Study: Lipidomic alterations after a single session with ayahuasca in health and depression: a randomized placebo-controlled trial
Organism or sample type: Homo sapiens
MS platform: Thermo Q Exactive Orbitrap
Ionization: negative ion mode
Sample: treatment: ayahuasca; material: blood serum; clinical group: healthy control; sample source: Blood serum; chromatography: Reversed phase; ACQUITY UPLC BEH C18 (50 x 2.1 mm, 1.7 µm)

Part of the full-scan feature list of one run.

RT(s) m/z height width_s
675 1004.6080 2.7e5 11
675 807.6222 2.6e5 4
675 194.9887 2.5e5 9
675 1111.5693 2.2e5 9
675 487.2552 2.1e5 6
676 747.5824 4.0e5 16
676 873.5885 3.4e5 11
676 882.6246 3.0e5 12
676 802.8108 2.7e5 8
676 102.8504 1.8e5 8
677 963.5523 3.9e5 14
677 170.9111 2.4e5 18
677 871.5923 3.2e5 10
677 232.9791 2.5e5 4
677 419.2285 2.3e5 11
677 287.0447 2.3e5 24
677 844.8574 2.2e5 8
677 1113.5690 2.1e5 9
677 217.0884 2.0e5 9
678 849.6315 4.0e5 16
678 931.6078 3.2e5 14
678 489.2710 2.8e5 8
678 501.3067 2.6e5 6
678 133.9918 1.8e5 7
679 493.4992 4.3e5 17
679 620.6430 3.9e5 7
679 1076.5952 2.8e5 6
679 416.9760 2.8e5 13
679 627.0185 2.4e5 4
679 805.6489 4.3e5 19
679 469.0293 3.9e5 44
680 271.1916 2.6e5 5
680 198.9756 2.4e5 20
681 775.6868 3.7e5 17
681 141.0225 3.6e5 9
681 621.0014 3.2e5 50
681 977.9221 2.6e5 14
681 475.1749 2.4e5 16
681 418.9683 2.1e5 7
681 203.0298 1.9e5 10
682 748.5288 4.7e5 12
682 979.6037 4.7e5 9
682 350.9478 3.4e5 60
682 216.9184 2.0e5 20
682 373.2235 3.4e5 4
682 465.9867 3.0e5 24
682 517.3013 2.9e5 66
682 756.5684 2.9e5 9
682 464.0158 2.6e5 32
682 135.0452 2.6e5 12
682 669.2963 2.5e5 11
682 789.6293 2.5e5 6
682 501.2710 2.4e5 7
683 362.9819 4.1e5 100
683 355.0107 2.1e5 6
683 355.1765 2.0e5 12
683 367.2851 1.7e5 3
683 311.2228 1.7e5 4
684 806.6179 4.5e5 14
684 141.0123 2.1e5 6
684 419.2399 2.0e5 9
684 351.1215 1.9e5 4
685 521.5302 3.4e5 12
685 377.9668 2.5e5 19
685 199.0529 2.1e5 10
685 320.1100 1.8e5 17
685 140.9724 1.8e5 12
685 321.1113 1.6e5 10
685 361.0423 1.9e5 7
685 591.5720 1.8e5 3
686 473.2787 4.1e5 11
686 885.9013 3.3e5 7
686 141.0226 3.2e5 9
686 470.2790 3.0e5 20
686 401.2547 1.8e5 3
687 217.0141 4.4e5 20
687 358.9461 2.1e5 7
687 194.9887 2.0e5 5
687 494.3418 1.7e5 7
687 495.4418 2.0e5 5
688 676.7057 2.8e5 6
688 202.9969 2.3e5 19
688 848.6553 1.9e5 5
688 509.3549 1.7e5 3
688 381.1685 1.6e5 4
689 214.1086 2.0e5 8
690 489.2482 1.6e5 4
690 703.7333 3.3e5 9
690 661.5493 2.6e5 7
690 476.9836 2.6e5 4
690 178.9783 2.5e5 19
690 385.2234 2.0e5 7
690 431.1918 1.8e5 5
690 459.2240 1.7e5 7
691 847.6525 2.9e5 20
691 704.7368 2.5e5 4
691 337.2051 2.2e5 12
691 577.5927 2.0e5 7
692 717.7491 4.1e5 9
692 432.9507 2.7e5 19
692 410.1627 2.0e5 10
692 487.2545 1.9e5 9
692 277.1294 1.5e5 6
692 447.2714 3.1e5 36
692 125.0431 2.8e5 32
692 295.0953 2.1e5 12
692 335.1268 2.0e5 4
692 469.1578 1.8e5 6
693 419.2653 3.2e5 42
693 419.2399 2.4e5 16
693 367.1527 2.4e5 10
693 267.1240 2.0e5 8
693 387.2752 2.0e5 9
693 347.2076 1.9e5 6
694 593.2773 1.9e5 7
695 314.1686 2.3e5 6
695 233.1030 2.1e5 7
695 397.2238 1.9e5 11
695 394.2703 1.8e5 5
695 140.9724 1.7e5 8
695 473.2795 3.5e5 32
695 445.2079 3.0e5 64
695 424.3878 2.5e5 13
695 349.1422 2.3e5 14
695 243.1964 2.0e5 9
695 471.2599 2.0e5 12
695 244.9974 1.7e5 5
695 421.2447 1.6e5 4
696 173.0042 2.8e5 37
696 387.2390 2.5e5 22
696 476.9833 1.9e5 4
697 745.7810 3.3e5 6
697 241.0717 2.5e5 16
697 375.1791 1.8e5 6
697 410.1631 2.6e5 9
697 489.1914 2.6e5 39
697 467.2059 2.5e5 10
697 436.1825 2.3e5 6
697 365.2361 2.2e5 14
697 371.2803 2.2e5 5
697 523.2556 2.1e5 9
698 383.2804 4.0e5 10
698 341.1372 3.0e5 21
698 759.7960 2.8e5 8
698 423.4207 2.3e5 11
698 485.3084 1.9e5 4
698 467.3743 1.8e5 5
699 313.1750 3.4e5 94
699 137.0608 2.4e5 38
699 257.0521 2.4e5 15
699 141.0124 2.3e5 12
699 341.2065 1.7e5 4
700 355.2855 3.5e5 15
700 340.2938 3.1e5 80
700 427.3064 2.0e5 9
700 371.1714 3.8e5 94
700 503.2864 3.5e5 92
700 447.2238 2.9e5 41
700 253.1435 2.8e5 101
700 447.2711 2.7e5 14
700 520.9708 2.3e5 10
700 282.2523 2.3e5 13
700 273.0983 2.3e5 23
700 126.9051 2.1e5 12
700 371.2438 1.9e5 3
700 330.1649 1.6e5 11
701 375.1664 4.9e5 76
701 405.2131 4.0e5 81
701 561.3268 3.3e5 71
701 487.2907 3.0e5 22
701 669.2957 2.2e5 7
701 409.3323 2.1e5 9
702 173.0819 4.5e5 44
702 363.2028 4.2e5 67
702 355.1761 3.1e5 12
702 214.1532 2.6e5 46
702 165.0669 2.4e5 14
702 431.2651 2.4e5 5
702 469.1577 2.3e5 14
702 477.3247 2.0e5 20
702 197.1182 1.6e5 7
703 422.3020 3.0e5 82
703 297.1349 3.0e5 15
703 787.8275 2.5e5 6
703 108.9965 2.3e5 22
703 366.2708 4.5e5 58
703 295.1533 2.6e5 5
703 801.8427 2.2e5 5
703 341.2231 1.8e5 9
704 495.4419 2.4e5 12
704 495.2251 2.4e5 12
704 501.3071 2.3e5 25
704 144.1111 2.3e5 24
704 320.1100 2.1e5 19
705 289.1294 4.8e5 117
705 531.3173 3.1e5 55
705 141.0226 3.1e5 7
705 443.2286 2.8e5 57
705 409.4051 2.3e5 19
705 353.2159 2.1e5 18
705 199.0527 2.1e5 4
705 299.1135 2.0e5 11
705 347.1713 3.8e5 110
705 352.2129 2.5e5 10
705 275.1140 2.5e5 11
705 466.4345 2.0e5 6
705 668.6029 1.9e5 4
705 370.3044 1.8e5 8
706 253.1074 2.6e5 42
706 135.0452 2.2e5 21
706 461.3121 1.6e5 5
707 305.1759 3.1e5 87
707 397.2241 2.5e5 7
707 418.2156 2.4e5 55
707 341.3062 2.3e5 4
707 313.2750 1.9e5 9
708 257.2396 2.9e5 49
708 311.1500 2.6e5 18
708 317.1243 2.3e5 30
708 313.2020 2.1e5 6
708 355.2127 1.7e5 5
708 345.2283 4.7e5 73
708 311.2956 4.6e5 92
708 429.2129 4.0e5 57
708 423.1794 3.4e5 58
708 477.2704 3.2e5 24
708 343.2124 3.0e5 84
708 377.2182 3.0e5 29
708 369.1917 2.9e5 24
708 519.1490 2.8e5 48
708 159.1026 2.8e5 35
708 357.1559 2.7e5 27
708 410.1635 2.4e5 9
708 335.1268 2.4e5 12
708 494.2245 2.3e5 28
708 195.1027 2.3e5 50
708 187.0613 2.2e5 6
708 552.2659 2.1e5 10
708 141.0921 2.0e5 22
709 417.2496 3.6e5 65
709 531.2821 3.0e5 84
709 379.1977 3.0e5 80
709 487.2909 2.7e5 48
709 359.2441 2.6e5 12
709 450.1983 2.5e5 19
709 427.2342 2.5e5 13
709 287.0447 2.5e5 10
709 347.2076 2.2e5 13
709 392.1563 2.1e5 5
709 452.2143 1.7e5 7
710 343.1763 4.2e5 97
710 153.0921 3.9e5 108
710 399.2388 3.2e5 82
710 297.1348 3.1e5 12
710 255.1605 2.8e5 32
710 306.0266 2.3e5 12
710 197.0820 2.2e5 10
710 117.0558 1.9e5 4
710 391.2342 1.7e5 6
710 403.2339 4.2e5 87
710 361.2235 4.0e5 89
710 423.4208 2.5e5 14
710 172.1061 2.4e5 7
710 477.2337 2.3e5 4
710 126.9050 2.2e5 12
711 523.2558 1.9e5 12
712 303.1815 3.7e5 88
712 187.1340 3.5e5 67
712 151.0400 3.3e5 90
712 297.1705 2.9e5 25
712 369.2648 2.5e5 9
713 382.3410 2.6e5 12
713 515.3225 2.4e5 36
713 419.2399 1.7e5 4
713 461.2395 4.2e5 64
713 371.2076 4.1e5 82
713 684.5975 4.1e5 97
713 403.2701 3.5e5 69
713 387.1663 3.2e5 52
713 139.0765 3.1e5 47
713 112.0769 2.6e5 61
713 668.6029 2.5e5 11
713 670.5740 2.4e5 24
713 377.1822 2.3e5 12
713 479.3231 1.9e5 6
713 144.1110 1.8e5 5
714 215.1290 4.0e5 94
714 287.1503 4.0e5 82
714 415.1975 3.9e5 89
714 409.3324 2.4e5 25
714 269.1030 2.1e5 8
714 545.3331 1.9e5 6
715 359.2076 4.6e5 59
715 459.2604 4.6e5 63
715 211.1340 4.0e5 85
715 271.1917 3.9e5 53
715 661.5485 3.4e5 75
715 373.2232 3.2e5 97
715 283.1185 2.8e5 31
715 470.2794 2.4e5 8
715 433.2806 2.4e5 14
715 355.2126 2.0e5 9
715 387.2753 2.0e5 20
715 225.1497 2.2e5 11
716 319.1763 3.4e5 91
716 216.9920 3.2e5 8
716 347.2076 2.8e5 14
716 100.9336 2.5e5 33
716 439.3794 2.4e5 11
716 413.3272 2.4e5 11
716 117.0558 2.4e5 7
716 435.2239 2.0e5 5
716 341.2067 2.0e5 9
716 543.2823 1.5e5 4
717 419.2283 3.9e5 50
717 271.1553 2.7e5 84
717 351.2520 2.5e5 33
717 405.2497 2.4e5 7
717 509.2528 2.2e5 7
718 178.1238 4.3e5 97
718 287.1866 3.8e5 55
718 309.2051 3.6e5 71
718 241.0717 2.6e5 12
718 208.0156 2.5e5 79
718 517.2649 2.0e5 24
718 353.3424 1.9e5 7
718 417.3225 4.7e5 44
718 294.1794 3.5e5 67
718 127.0765 3.4e5 118
718 549.5254 3.3e5 37
718 385.1875 3.2e5 97
718 327.2178 3.0e5 66
718 383.3168 2.7e5 34
718 211.0977 2.6e5 43
718 165.0669 2.6e5 47
718 311.1499 2.6e5 27
718 425.3638 2.4e5 6
718 371.2440 2.2e5 4
718 748.5278 2.1e5 7
718 377.9667 2.1e5 7
718 491.2861 1.7e5 4
719 215.1653 4.1e5 94
719 239.1290 4.0e5 66
719 333.1920 3.8e5 77
719 227.0537 3.1e5 35
719 509.3544 2.7e5 17
719 357.2284 2.7e5 95
719 515.2850 2.4e5 7
719 279.1637 1.8e5 8
720 389.2184 3.8e5 99
720 457.2450 3.7e5 49
720 425.3274 3.2e5 76
720 321.1555 3.1e5 74
720 317.1245 2.7e5 6
720 141.0125 2.5e5 22
720 245.1759 1.9e5 13
721 465.4311 4.8e5 76
721 473.2389 3.1e5 89
721 385.2234 2.8e5 63
721 197.9632 2.8e5 20
721 187.0613 1.9e5 11
721 295.1533 1.8e5 9
721 315.1811 4.4e5 86
721 453.3951 4.1e5 57
721 187.0976 4.1e5 105
721 338.2397 3.4e5 48
721 168.9142 3.4e5 70
721 433.2444 3.2e5 67
721 335.1267 3.0e5 8
721 216.9947 2.9e5 11
721 409.4051 2.8e5 25
721 353.3062 2.7e5 26
721 319.1400 2.7e5 83
721 166.0873 2.3e5 25
721 514.3047 1.8e5 19
721 551.4675 1.7e5 6
722 507.4781 4.6e5 16
722 285.2709 4.3e5 58
722 269.1761 4.1e5 7
722 341.2697 4.1e5 79
722 345.1920 3.9e5 55
722 394.1736 3.4e5 115
722 377.2182 2.4e5 23
722 381.1685 1.9e5 12
723 125.0972 2.8e5 105
723 501.3073 2.6e5 33
723 351.2519 2.6e5 14
723 487.2548 2.5e5 56
723 341.3062 2.5e5 13
723 323.1690 2.1e5 11
723 214.1086 2.0e5 4
723 194.9888 1.7e5 9
723 301.2021 3.7e5 77
723 343.1400 2.8e5 37
723 475.1748 2.5e5 22
723 483.1734 2.3e5 40
723 228.0409 2.2e5 6
723 325.1658 2.1e5 5
723 467.3740 2.1e5 14
723 261.1708 1.8e5 13
